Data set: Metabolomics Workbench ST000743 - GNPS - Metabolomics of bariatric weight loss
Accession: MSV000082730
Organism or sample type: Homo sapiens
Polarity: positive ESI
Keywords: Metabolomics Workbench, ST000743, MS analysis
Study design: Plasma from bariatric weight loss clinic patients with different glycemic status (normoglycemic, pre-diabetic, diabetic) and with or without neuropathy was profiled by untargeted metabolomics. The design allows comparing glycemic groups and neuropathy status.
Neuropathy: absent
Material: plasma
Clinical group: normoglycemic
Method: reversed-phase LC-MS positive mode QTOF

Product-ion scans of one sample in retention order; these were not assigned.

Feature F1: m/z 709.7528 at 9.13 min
88.113=19,429.375=9,437.351=5,465.386=7,549.474=6,622.661=8,674.602=12,691.658=5,692.674=6,709.746=100.

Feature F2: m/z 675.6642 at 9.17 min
360.352=27,638.585=1,640.626=100,658.639=4,675.664=11.

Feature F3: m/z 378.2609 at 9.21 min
83.088=8,100.113=100,257.969=8,261.033=11,281.291=9,325.222=13,343.231=7,361.237=7,361.342=13,378.262=100.

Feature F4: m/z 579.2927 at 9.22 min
301.141=100,579.289=19.

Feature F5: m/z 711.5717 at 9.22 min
343.226=21,411.347=56,412.350=82,437.361=70,438.365=100,466.393=32,524.476=48,550.492=20,577.525=20,578.522=97.

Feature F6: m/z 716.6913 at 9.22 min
59.063=21,575.492=1,716.689=100.

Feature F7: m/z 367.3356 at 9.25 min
88.113=98,89.117=32,133.102=2,145.102=5,147.115=2,159.116=5,173.130=2,255.210=2,322.311=6,367.337=100.

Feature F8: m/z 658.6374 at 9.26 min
360.353=15,369.354=2,640.631=100,658.647=52.

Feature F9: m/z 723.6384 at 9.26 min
59.063=7,88.113=9,577.528=1,578.516=2,607.389=2,636.670=4,663.452=15,664.469=2,688.645=2,723.638=100.

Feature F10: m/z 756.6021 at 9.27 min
184.071=3,337.242=12,397.286=1,416.317=1,474.452=1,502.514=1,553.518=1,636.535=1,696.584=21,756.609=100.

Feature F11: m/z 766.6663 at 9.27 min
88.113=9,102.130=4,184.072=5,493.393=4,581.546=6,661.673=3,680.607=2,681.628=32,749.495=3,766.670=100.

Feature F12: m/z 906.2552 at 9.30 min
221.083=2,281.051=3,295.103=1,341.019=4,355.070=10,429.090=15,489.053=1,503.107=1,889.216=1,906.261=100.

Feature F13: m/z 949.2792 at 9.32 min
59.063=3,809.591=1,867.684=2,867.729=1,873.702=1,889.501=1,889.621=1,891.706=2,946.277=1,949.289=100.

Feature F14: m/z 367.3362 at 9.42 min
81.072=1,88.113=100,89.116=35,133.101=3,145.100=3,147.114=2,159.115=3,241.199=2,322.313=4,367.333=78.

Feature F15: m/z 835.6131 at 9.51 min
88.113=35,548.478=12,549.490=7,550.488=10,575.500=32,576.501=78,603.529=22,604.534=55,818.695=12,835.624=100.

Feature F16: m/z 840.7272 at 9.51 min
519.434=27,543.439=56,545.454=100,547.470=53,569.454=45,571.470=13,595.472=38,597.488=47,599.501=20,823.681=92.

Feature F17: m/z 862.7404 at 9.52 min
549.495=4,551.503=12,575.498=5,577.518=11,589.477=12,603.529=6,780.537=3,845.695=4,845.725=8,862.742=100.

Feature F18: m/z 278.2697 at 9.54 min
93.033=5,98.975=24,121.031=5,149.024=100,158.014=51,159.013=3,205.087=23,218.037=4,218.064=10,243.126=6.

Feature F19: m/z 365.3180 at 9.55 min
88.116=27,149.022=51,157.105=37,185.125=19,205.082=24,211.144=24,225.170=17,253.191=13,285.258=19,320.300=100.

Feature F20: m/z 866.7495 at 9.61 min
545.456=56,547.471=32,551.499=27,569.457=54,571.472=87,573.486=68,593.512=44,595.470=72,597.487=18,849.695=100.

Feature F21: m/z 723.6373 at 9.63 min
59.063=2,551.322=1,551.344=1,607.389=2,608.564=1,608.588=1,663.455=10,664.443=1,706.495=1,723.630=100.

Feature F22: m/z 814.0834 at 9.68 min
125.002=5,184.072=100,185.079=6,265.261=3,575.503=26,577.523=22,754.523=4,783.634=6,795.689=7,797.675=11.

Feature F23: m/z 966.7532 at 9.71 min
429.370=12,430.376=9,445.362=3,446.378=2,621.492=6,647.509=2,848.691=3,949.726=2,949.783=4,966.762=100.

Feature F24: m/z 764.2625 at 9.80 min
102.128=38,184.072=7,491.426=9,549.482=7,551.500=6,575.511=12,579.533=100,616.165=6,617.175=32,705.480=18.

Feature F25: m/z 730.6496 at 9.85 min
135.123=5,161.131=4,184.075=17,217.196=3,339.290=13,409.390=26,712.565=3,713.621=3,713.660=6,730.642=100.

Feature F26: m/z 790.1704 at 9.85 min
184.075=43,265.272=10,490.528=28,495.457=35,517.417=28,519.456=21,551.496=66,551.520=15,605.555=15,772.731=100.

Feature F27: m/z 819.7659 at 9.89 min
520.443=47,521.455=74,522.457=100,545.455=50,546.458=83,548.473=74,574.489=77,576.504=66,602.521=45,802.698=45.

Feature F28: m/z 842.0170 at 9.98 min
88.114=78,89.115=53,184.069=20,553.493=48,553.509=58,554.512=96,580.517=28,599.491=100,773.645=81,823.852=17.

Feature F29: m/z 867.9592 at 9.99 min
88.113=30,523.477=100,563.801=31,564.797=47,578.528=41,595.486=27,611.884=29,623.524=26,799.680=43,850.796=39.

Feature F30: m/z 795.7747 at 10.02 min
495.440=52,496.443=69,521.455=75,522.458=100,523.470=48,524.474=72,549.487=65,550.490=96,577.518=29,578.522=64.

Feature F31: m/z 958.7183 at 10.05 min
663.458=12,680.478=6,799.708=5,800.674=15,800.704=9,875.702=8,876.662=12,876.712=100,941.767=5,958.709=15.

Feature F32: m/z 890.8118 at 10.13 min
59.063=1,88.114=17,575.502=2,577.516=16,579.533=8,603.531=3,605.548=1,617.512=1,873.746=5,890.805=100.

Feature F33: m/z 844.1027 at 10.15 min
509.441=53,547.459=82,548.466=44,549.492=44,565.537=45,571.480=73,572.479=45,575.507=90,577.523=100,826.691=54.

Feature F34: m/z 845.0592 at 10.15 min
523.475=33,545.453=28,547.472=81,549.481=49,571.470=57,573.489=100,575.506=55,577.522=98,599.508=44,827.732=32.

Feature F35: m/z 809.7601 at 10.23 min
510.460=31,524.472=28,535.472=44,536.474=100,538.482=22,549.482=23,550.490=40,551.502=33,552.502=80,564.505=47.

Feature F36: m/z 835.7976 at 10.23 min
535.471=28,536.474=45,537.487=41,538.490=72,550.491=37,561.487=49,562.490=100,564.505=47,575.502=36,576.506=80.

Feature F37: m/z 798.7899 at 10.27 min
496.444=5,497.446=5,523.472=32,524.475=94,525.478=100,551.502=13,552.506=44,553.510=57,580.540=3,581.541=5.

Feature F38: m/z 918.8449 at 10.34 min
88.114=33,605.553=1,612.885=8,613.892=100,614.896=40,615.901=2,915.914=1,918.846=95.

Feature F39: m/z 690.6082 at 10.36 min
147.113=2,161.128=3,244.212=2,257.226=2,368.336=5,369.351=37,370.354=100,371.359=51,673.558=2,690.612=54.

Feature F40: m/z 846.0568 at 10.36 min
265.259=27,548.503=20,549.485=26,572.453=40,573.493=100,574.467=20,575.490=27,575.519=43,828.822=40,829.749=16.

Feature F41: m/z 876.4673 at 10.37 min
575.503=46,576.506=93,577.511=80,578.521=86,579.524=55,601.519=41,602.522=100,603.525=67,604.538=12,859.766=26.

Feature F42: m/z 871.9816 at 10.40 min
263.253=52,573.488=80,574.499=72,575.509=71,577.518=89,589.499=47,598.490=55,599.509=98,600.512=95,601.513=100.

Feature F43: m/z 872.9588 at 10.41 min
263.239=3,313.271=4,551.504=13,573.486=38,575.501=100,577.520=23,599.503=79,601.522=28,837.744=4,855.744=35.

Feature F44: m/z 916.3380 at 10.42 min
610.873=9,611.879=64,612.886=60,613.891=29,614.895=4,913.409=1,916.338=100.

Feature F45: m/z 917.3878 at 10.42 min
610.880=1,611.880=15,612.884=100,613.892=75,614.896=10,914.416=2.

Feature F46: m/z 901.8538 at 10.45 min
577.518=37,578.521=58,600.506=42,601.517=68,602.521=100,603.534=55,604.536=84,627.534=34,628.537=65,884.778=84.

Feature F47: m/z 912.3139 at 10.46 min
591.532=35,607.855=14,608.856=18,609.863=14,610.872=9,613.520=8,625.514=9,894.867=33,895.770=10,912.313=100.

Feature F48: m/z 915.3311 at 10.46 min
609.865=2,610.872=26,611.876=28,612.884=17,613.890=6,615.533=3,617.554=2,634.655=2,896.869=4,915.334=100.

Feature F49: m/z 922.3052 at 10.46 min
88.113=2,575.500=1,577.520=1,615.909=1,616.885=1,616.918=1,617.895=1,649.535=1,919.807=1,922.301=100.

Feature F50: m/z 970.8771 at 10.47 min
88.112=12,970.879=100.

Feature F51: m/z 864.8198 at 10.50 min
563.504=31,564.503=78,565.512=96,567.522=30,576.510=30,577.510=46,578.522=41,579.522=42,590.523=60,591.527=100.

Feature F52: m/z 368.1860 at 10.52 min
88.113=100,89.117=43,90.118=7,102.129=5,241.196=6,323.312=13.

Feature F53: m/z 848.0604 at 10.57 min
547.464=22,548.480=28,549.492=64,550.498=100,565.536=21,573.484=51,574.490=81,575.505=80,576.503=66,577.520=76.

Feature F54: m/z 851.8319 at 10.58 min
549.487=6,550.491=10,551.503=48,552.505=74,577.518=66,578.521=100,579.533=4,580.536=7,606.553=4,834.764=4.

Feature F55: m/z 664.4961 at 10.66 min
287.274=7,367.302=3,367.343=4,369.352=100,496.265=9,552.326=13,608.407=13,629.527=4,647.540=3,664.488=6.

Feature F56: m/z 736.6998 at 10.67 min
88.076=6,88.113=53,116.143=2,673.729=3,683.548=5,701.569=10,701.599=5,719.562=5,719.727=4,736.694=100.

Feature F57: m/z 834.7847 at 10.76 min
184.073=4,535.494=7,537.522=48,561.523=71,563.536=15,575.501=15,589.551=6,774.582=6,817.765=10,834.784=100.

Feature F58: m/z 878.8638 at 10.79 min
239.237=2,265.252=4,549.486=2,551.502=9,577.515=97,579.530=94,605.546=100,607.560=6,861.788=7,876.010=4.

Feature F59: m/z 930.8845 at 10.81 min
575.503=14,577.517=17,601.518=13,603.534=67,605.548=21,629.550=39,631.564=100,633.581=32,657.581=33,913.822=19.

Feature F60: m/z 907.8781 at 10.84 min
59.063=32,577.515=41,578.519=67,604.536=26,605.541=68,606.548=76,607.560=96,608.564=100,633.582=30,634.582=65.
